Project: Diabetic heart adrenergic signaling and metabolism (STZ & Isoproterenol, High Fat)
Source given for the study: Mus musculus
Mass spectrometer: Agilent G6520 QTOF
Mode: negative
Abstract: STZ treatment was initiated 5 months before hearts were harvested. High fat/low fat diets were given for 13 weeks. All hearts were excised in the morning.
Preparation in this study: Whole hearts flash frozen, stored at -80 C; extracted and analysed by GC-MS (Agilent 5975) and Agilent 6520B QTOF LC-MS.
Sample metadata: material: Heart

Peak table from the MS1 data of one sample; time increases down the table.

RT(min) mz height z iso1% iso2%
30.17 432.263 7.4e2 - - -
30.17 155.947 6.9e2 - - -
30.18 337.901 1.0e3 - - -
30.18 171.139 7.3e2 - - -
30.22 357.000 7.2e2 - - -
30.23 465.135 1.3e3 - - -
30.23 422.231 8.9e2 - - -
30.23 330.980 7.4e2 - - -
30.25 311.174 8.4e2 - - -
30.25 273.883 8.1e2 - - -
30.25 358.882 7.3e2 - - -
30.27 214.916 1.2e3 - - -
30.28 271.102 1.7e3 - - -
30.28 407.281 7.0e2 - - -
30.30 248.978 1.0e3 - - -
30.30 316.886 8.5e2 - - -
30.30 260.919 7.3e2 - - -
30.30 265.028 7.0e2 - - -
30.33 248.975 1.3e3 - - -
30.35 249.038 1.2e3 - - -
30.35 318.881 8.4e2 - - -
30.35 274.054 8.3e2 - - -
30.35 193.057 8.2e2 - - -
30.37 316.883 9.6e2 - - -
30.37 433.299 8.7e2 - - -
30.38 443.137 1.6e3 - - -
30.38 196.905 1.2e3 - - -
30.38 445.230 7.5e2 - - -
30.40 461.286 6.9e2 - - -
30.42 259.927 1.0e3 - - -
30.43 691.980 9.8e2 - - -
30.43 330.975 9.4e2 - - -
30.43 991.960 7.8e2 - - -
30.45 396.865 9.2e2 - - -
30.45 287.914 7.9e2 - - -
30.45 515.283 7.3e2 - - -
30.47 276.935 7.1e2 - - -
30.48 465.129 1.4e3 1 43 -
30.48 314.906 1.0e3 - - -
30.50 176.903 1.2e3 - - -
30.50 407.159 8.0e2 - - -
30.55 337.897 6.9e2 - - -
30.57 637.210 8.7e2 - - -
30.57 235.001 8.2e2 - - -
30.58 561.322 8.0e2 - - -
30.60 176.899 1.4e3 - - -
30.60 214.918 9.3e2 - - -
30.60 396.869 7.6e2 - - -
30.62 291.103 8.9e2 - - -
30.62 318.152 7.7e2 - - -
30.62 280.985 7.3e2 - - -
30.62 135.896 6.9e2 - - -
30.63 600.241 7.0e2 - - -
30.65 465.126 1.4e3 - - -
30.65 241.218 8.4e2 - - -
30.67 177.044 1.5e3 - - -
30.67 249.041 1.1e3 - - -
30.67 280.906 8.0e2 - - -
30.72 380.977 9.3e2 - - -
30.73 273.885 9.5e2 - - -
30.73 120.039 9.3e2 - - -
30.73 313.909 7.3e2 - - -
30.75 193.056 9.5e2 - - -
30.75 311.171 8.2e2 - - -
30.77 422.232 9.7e2 - - -
30.77 284.265 7.0e2 - - -
30.78 292.890 1.1e3 - - -
30.78 156.948 7.5e2 - - -
30.78 157.123 7.1e2 - - -
30.80 636.215 7.2e2 - - -
30.81 285.100 1.7e3 - - -
30.81 260.921 8.5e2 - - -
30.81 337.898 7.0e2 - - -
30.85 345.093 9.6e2 - - -
30.85 318.886 7.9e2 - - -
30.85 202.055 7.8e2 - - -
30.85 291.104 7.5e2 - - -
30.86 291.098 7.1e2 - - -
30.88 176.899 1.5e3 - - -
30.90 332.917 7.1e2 - - -
30.91 515.285 8.2e2 - - -
30.93 249.037 1.0e3 - - -
30.95 241.220 7.5e2 - - -
30.95 311.910 7.0e2 - - -
30.96 314.910 9.9e2 - - -
30.96 327.029 9.1e2 - - -
30.96 212.083 8.3e2 - - -
30.98 407.158 7.4e2 - - -
31.00 330.921 1.3e3 - - -
31.00 249.040 1.3e3 - - -
31.00 235.001 9.6e2 - - -
31.03 447.268 6.9e2 - - -
31.05 465.132 1.4e3 - - -
31.05 173.959 1.2e3 - - -
31.05 350.858 7.7e2 - - -
31.05 156.952 7.2e2 - - -
31.06 335.905 8.3e2 - - -
31.11 256.238 9.7e2 - - -
31.11 253.023 7.8e2 - - -
31.11 227.205 7.1e2 - - -
31.11 290.065 7.1e2 - - -
31.13 345.088 1.0e3 - - -
31.13 636.219 7.8e2 - - -
31.13 284.269 7.7e2 - - -
31.15 293.179 7.7e2 - - -
31.16 260.921 1.0e3 - - -
31.16 174.957 1.0e3 - - -
31.16 603.961 6.9e2 - - -
31.18 600.239 8.2e2 - - -
31.18 155.947 7.7e2 - - -
31.18 156.949 6.9e2 - - -
31.20 188.941 6.9e2 - - -
31.21 196.907 1.5e3 - - -
31.23 230.918 8.2e2 - - -
31.25 177.045 1.4e3 - - -
31.25 1122.020 8.2e2 1 36 -
31.33 316.883 1.0e3 - - -
31.38 330.980 8.5e2 - - -
31.40 234.924 1.5e3 - - -
31.41 599.235 1.2e3 1 46 -
31.41 259.923 1.2e3 - - -
31.41 339.035 7.9e2 - - -
31.41 444.134 7.0e2 - - -
31.41 433.295 6.9e2 - - -
31.43 316.881 9.2e2 - - -
31.43 603.963 8.3e2 - - -
31.43 120.036 7.6e2 - - -
31.43 302.930 7.1e2 - - -
31.44 257.928 1.2e3 - - -
31.44 314.906 8.9e2 - - -
31.44 389.309 8.2e2 - - -
31.46 233.047 1.8e3 - - -
31.46 209.069 9.8e2 - - -
31.48 330.975 7.2e2 - - -
31.49 465.128 1.3e3 1 46 -
31.49 487.285 8.6e2 - - -
31.49 156.950 7.7e2 - - -
31.51 134.974 7.4e2 - - -
31.53 938.996 8.9e2 - - -
31.54 1159.991 1.1e3 - - -
31.56 984.997 8.3e2 - - -
31.56 132.870 7.4e2 - - -
31.58 407.158 8.8e2 - - -
31.58 318.149 8.2e2 - - -
31.58 234.998 7.5e2 - - -
31.59 116.963 1.7e3 - - -
31.59 214.917 8.5e2 - - -
31.59 327.028 8.2e2 - - -
31.63 249.038 1.3e3 - - -
31.64 174.953 9.7e2 - - -
31.66 275.108 1.7e3 - - -
31.66 325.185 7.5e2 - - -
31.68 345.092 8.2e2 - - -
31.71 389.309 1.1e3 - - -
31.71 519.113 8.3e2 - - -
31.71 291.101 7.6e2 - - -
31.73 177.042 1.5e3 - - -
31.73 422.228 8.5e2 - - -
31.74 259.922 1.0e3 - - -
31.74 197.810 9.1e2 - - -
31.76 249.040 1.3e3 - - -
31.76 332.917 7.2e2 - - -
31.78 325.027 1.8e3 - - -
31.78 396.864 7.8e2 - - -
31.78 157.124 7.3e2 - - -
31.81 332.272 1.5e3 - - -
31.81 159.892 6.9e2 - - -
31.83 316.883 1.1e3 - - -
31.83 345.089 8.4e2 - - -
31.84 430.978 8.2e2 - - -
31.84 120.039 7.5e2 - - -
31.84 188.941 7.0e2 - - -
31.86 234.927 1.1e3 - - -
31.86 161.842 8.3e2 - - -
31.88 230.918 7.5e2 - - -
31.88 600.239 7.2e2 - - -
31.89 275.106 1.4e3 - - -
31.89 234.998 7.9e2 - - -
31.89 637.208 7.9e2 - - -
31.91 310.905 7.1e2 - - -
31.93 442.135 1.2e3 - - -
31.93 292.893 8.3e2 - - -
31.96 392.293 1.4e3 - - -
31.98 345.088 1.0e3 - - -
31.99 274.054 1.1e3 - - -
31.99 132.870 7.1e2 - - -
32.03 198.956 1.4e3 - - -
32.04 257.925 1.3e3 - - -
32.04 212.084 7.1e2 - - -
32.06 465.132 1.4e3 - - -
32.06 260.920 7.6e2 - - -
32.08 466.128 6.9e2 - - -
32.09 314.908 9.6e2 - - -
32.09 325.186 6.9e2 - - -
32.12 135.896 7.0e2 - - -
32.14 198.958 1.1e3 - - -
32.16 637.211 7.5e2 - - -
32.16 256.236 7.1e2 - - -
32.17 202.056 8.5e2 - - -
32.19 271.104 1.8e3 - - -
32.19 361.192 6.9e2 - - -
32.21 174.958 1.0e3 - - -
32.24 197.811 8.3e2 - - -
32.26 288.911 1.7e3 - - -
32.27 318.883 7.9e2 - - -
32.27 487.285 7.2e2 - - -
32.29 120.038 7.9e2 - - -
32.29 407.157 7.5e2 - - -
32.31 465.131 1.4e3 - - -
32.31 234.922 1.1e3 - - -
32.32 174.956 8.2e2 - - -
32.32 519.114 7.1e2 - - -
32.34 233.926 1.2e3 - - -
32.36 249.039 1.2e3 - - -
32.36 637.212 9.2e2 - - -
32.36 965.998 8.2e2 - - -
32.37 176.899 1.7e3 - - -
32.37 198.957 1.3e3 - - -
32.39 230.917 8.3e2 - - -
32.39 339.034 7.7e2 - - -
32.41 345.089 9.7e2 - - -
32.42 263.009 1.2e3 - - -
32.42 1023.359 7.3e2 1 76 -
32.42 260.922 7.2e2 - - -
32.44 380.974 7.2e2 - - -
32.49 327.029 9.2e2 - - -
32.51 330.921 1.2e3 - - -
32.52 233.928 1.2e3 - - -
32.52 422.232 1.1e3 - - -
32.52 265.149 1.1e3 - - -
32.54 209.072 7.1e2 - - -
32.57 275.108 1.7e3 - - -
32.57 329.094 6.9e2 - - -
32.59 367.245 1.2e3 - - -
32.61 958.237 1.0e3 - - -
32.62 156.949 9.1e2 - - -
32.62 314.909 7.3e2 - - -
32.66 636.214 8.3e2 - - -
32.66 214.916 8.0e2 - - -
32.67 465.128 1.5e3 - - -
32.72 212.082 7.7e2 - - -
32.74 132.869 8.1e2 - - -
32.74 253.024 7.8e2 - - -
32.74 479.175 6.9e2 - - -
32.77 316.886 1.1e3 - - -
32.79 273.884 9.3e2 - - -
32.79 369.241 7.2e2 - - -
32.79 603.962 7.1e2 - - -
32.80 260.919 7.5e2 - - -
32.82 141.017 8.9e2 - - -
32.82 174.956 8.8e2 - - -
32.84 177.043 1.6e3 - - -
32.84 138.940 7.4e2 - - -
32.85 198.957 1.2e3 - - -
32.85 195.813 7.6e2 - - -
32.87 195.907 1.5e3 - - -
32.90 249.038 1.6e3 - - -
32.92 430.978 7.5e2 - - -
32.94 233.925 1.3e3 - - -
32.94 318.150 7.4e2 - - -
32.94 966.004 7.2e2 - - -
32.94 325.185 6.9e2 - - -
32.95 259.921 9.1e2 - - -
32.95 318.879 6.9e2 - - -
32.97 161.843 9.7e2 - - -
32.99 265.027 9.7e2 - - -
33.00 274.884 7.1e2 - - -
33.04 288.913 1.3e3 - - -
33.04 263.008 1.1e3 - - -
33.04 120.039 1.0e3 - - -
33.04 234.999 7.9e2 - - -
33.05 274.054 1.0e3 - - -
33.05 155.948 6.9e2 - - -
33.07 407.160 6.9e2 - - -
33.09 465.130 1.3e3 - - -
33.09 241.218 8.2e2 - - -
33.10 287.914 7.9e2 - - -
33.10 260.922 7.6e2 - - -
33.15 209.069 8.4e2 - - -
33.15 380.904 7.3e2 - - -
33.17 214.915 8.6e2 - - -
33.17 256.236 8.5e2 - - -
33.19 422.232 1.1e3 1 39 -
33.19 334.145 6.9e2 - - -
33.20 285.098 1.7e3 - - -
33.20 176.899 1.6e3 - - -
33.22 329.289 1.1e3 - - -
33.24 345.090 9.4e2 - - -
33.25 380.977 8.8e2 - - -
33.25 291.098 7.4e2 - - -
33.29 711.940 8.7e2 - - -
33.30 318.881 7.9e2 - - -
33.32 314.907 7.6e2 - - -
33.34 311.911 7.0e2 - - -
33.35 260.921 6.9e2 - - -
33.37 259.923 1.2e3 - - -
33.37 234.925 1.1e3 - - -
33.37 234.997 7.6e2 - - -
33.38 265.149 8.9e2 - - -
33.40 192.071 7.8e2 - - -
33.42 198.956 1.3e3 - - -
33.42 132.869 8.9e2 - - -
33.42 155.948 8.8e2 - - -
33.45 174.957 8.1e2 - - -
33.45 156.952 6.9e2 - - -
33.47 210.932 1.6e3 - - -
33.47 120.038 8.1e2 - - -
33.48 195.813 8.8e2 - - -
33.53 161.842 8.0e2 - - -
33.55 465.130 1.5e3 - - -
33.55 275.106 1.2e3 - - -
33.55 422.235 1.0e3 - - -
33.55 327.029 9.7e2 - - -
33.58 329.287 1.0e3 - - -
33.58 202.055 8.8e2 - - -
33.60 273.885 7.2e2 - - -
33.60 430.980 6.9e2 - - -
33.62 261.059 7.2e2 - - -
33.63 263.014 1.1e3 - - -
33.63 316.883 1.1e3 - - -
33.65 233.926 1.3e3 - - -
33.68 288.915 1.1e3 - - -
33.68 214.917 8.4e2 - - -
33.70 256.235 7.5e2 - - -
33.72 141.017 8.0e2 - - -
33.72 160.845 7.6e2 - - -
33.73 177.043 1.3e3 - - -
33.73 316.887 7.2e2 - - -
33.75 168.993 7.7e2 - - -
33.75 600.236 7.6e2 - - -
33.77 345.093 1.2e3 - - -
33.78 157.122 8.0e2 - - -
33.78 314.904 7.1e2 - - -
33.80 174.955 7.8e2 - - -
33.80 209.070 7.0e2 - - -
33.80 265.029 6.9e2 - - -
33.83 195.907 1.4e3 - - -
33.85 422.231 9.2e2 - - -
33.85 214.918 7.8e2 - - -
33.88 406.163 1.2e3 - - -
33.88 230.988 7.1e2 - - -
33.90 177.039 1.2e3 - - -
33.92 248.975 1.6e3 - - -
33.95 465.133 1.2e3 - - -
33.95 135.896 8.1e2 - - -
33.97 233.001 1.7e3 - - -
33.97 265.148 8.5e2 - - -
33.97 202.053 6.9e2 - - -
33.98 711.945 7.2e2 - - -
34.02 235.000 7.9e2 - - -
34.08 330.921 1.0e3 - - -
34.08 193.056 9.9e2 - - -
34.08 230.917 6.9e2 - - -
34.10 212.085 7.6e2 - - -
34.11 257.926 1.3e3 - - -
34.11 263.006 1.2e3 - - -
34.15 600.240 8.0e2 - - -
34.15 711.937 7.3e2 - - -
34.18 195.909 1.1e3 - - -
34.18 257.928 9.3e2 - - -
34.18 132.870 8.5e2 - - -
34.20 422.231 1.2e3 - - -
34.21 318.148 7.4e2 - - -
34.21 314.905 7.2e2 - - -
34.25 174.956 8.2e2 - - -
34.28 196.904 1.0e3 - - -
34.28 828.990 7.7e2 - - -
34.35 234.923 1.1e3 - - -
34.41 196.905 1.2e3 - - -
34.41 280.987 7.6e2 - - -
34.41 260.920 7.5e2 - - -
34.43 519.112 9.0e2 - - -
34.43 120.038 7.4e2 - - -
34.46 316.883 9.3e2 - - -
34.50 263.010 1.0e3 - - -
34.51 235.002 9.1e2 - - -
34.51 273.885 6.9e2 - - -
34.53 327.033 8.3e2 - - -
34.53 290.066 7.0e2 - - -
34.53 339.034 6.9e2 - - -
34.55 465.129 1.3e3 - - -
34.55 345.093 9.6e2 - - -
34.55 265.027 7.6e2 - - -
34.60 174.957 7.4e2 - - -
34.60 160.843 7.2e2 - - -
34.61 263.006 1.1e3 - - -
34.61 711.940 8.7e2 - - -
34.65 249.040 1.4e3 - - -
34.73 314.908 7.6e2 - - -
34.76 274.051 9.5e2 - - -
34.79 199.803 7.4e2 - - -
